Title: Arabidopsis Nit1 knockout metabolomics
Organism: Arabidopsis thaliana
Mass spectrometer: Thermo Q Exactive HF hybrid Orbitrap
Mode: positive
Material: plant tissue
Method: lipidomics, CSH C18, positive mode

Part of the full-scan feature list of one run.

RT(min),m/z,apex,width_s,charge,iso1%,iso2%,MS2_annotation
5.66,803.566,1.7e7,3,1,50,14,
5.72,891.528,1.1e7,4,1,74,37,
5.74,749.624,1.0e7,4,1,53,16,C53H81O2+
5.75,784.661,2.4e7,3,1,59,18,
5.75,149.024,2.3e7,3,-,-,-,C8H5O3+
5.76,744.555,7.6e7,3,1,46,12,
5.76,774.602,1.2e7,3,1,44,14,
5.76,766.537,7.8e6,4,1,44,12,
5.80,812.618,9.1e6,4,1,54,-,C46H87NO8P+
5.81,149.024,2.3e7,5,-,-,-,C8H5O3+
5.85,608.526,1.3e8,3,1,41,9,
5.85,613.481,4.4e7,4,1,40,9,
5.85,591.499,6.1e6,4,1,44,11,
5.88,663.455,1.9e8,4,1,46,11,
5.88,634.541,5.3e7,3,1,45,13,
5.88,750.559,4.9e7,4,1,53,13,
5.88,681.485,4.1e7,4,1,24,-,
5.88,149.024,2.3e7,7,-,-,-,C8H5O3+
5.88,552.536,2.2e7,4,1,38,9,Cer 35:1;O2; C35H69NO3 [M+H]+
5.88,764.575,1.8e7,4,-,-,-,
5.88,639.497,1.7e7,3,1,48,10,
5.88,534.525,6.9e6,4,1,37,-,Cer 35:1;O2; C35H69NO3 [M+H-H2O]+
5.90,680.481,8.8e7,4,-,-,-,
5.91,685.436,1.4e7,2,1,42,13,
5.91,708.514,1.2e7,4,1,51,14,
5.91,765.578,9.7e6,4,-,-,-,
5.91,574.518,5.5e6,4,1,40,7,
5.96,774.610,3.7e7,3,1,47,13,
5.97,779.565,4.6e7,4,1,45,12,
5.99,149.024,2.7e7,4,-,-,-,C8H5O3+
6.00,749.624,5.6e6,5,1,51,19,
6.03,943.634,1.3e7,4,1,54,17,
6.03,938.679,5.2e6,4,1,53,19,
6.04,550.629,9.4e6,3,1,45,8,
6.08,784.661,1.1e7,3,1,58,19,
6.09,788.618,9.1e7,2,1,49,14,C44H87NO8P+
6.09,842.673,5.4e7,5,1,52,17,
6.09,816.657,3.0e7,4,1,49,15,
6.09,149.024,2.9e7,3,1,9,-,C8H5O3+
6.09,864.655,1.6e7,5,1,53,16,
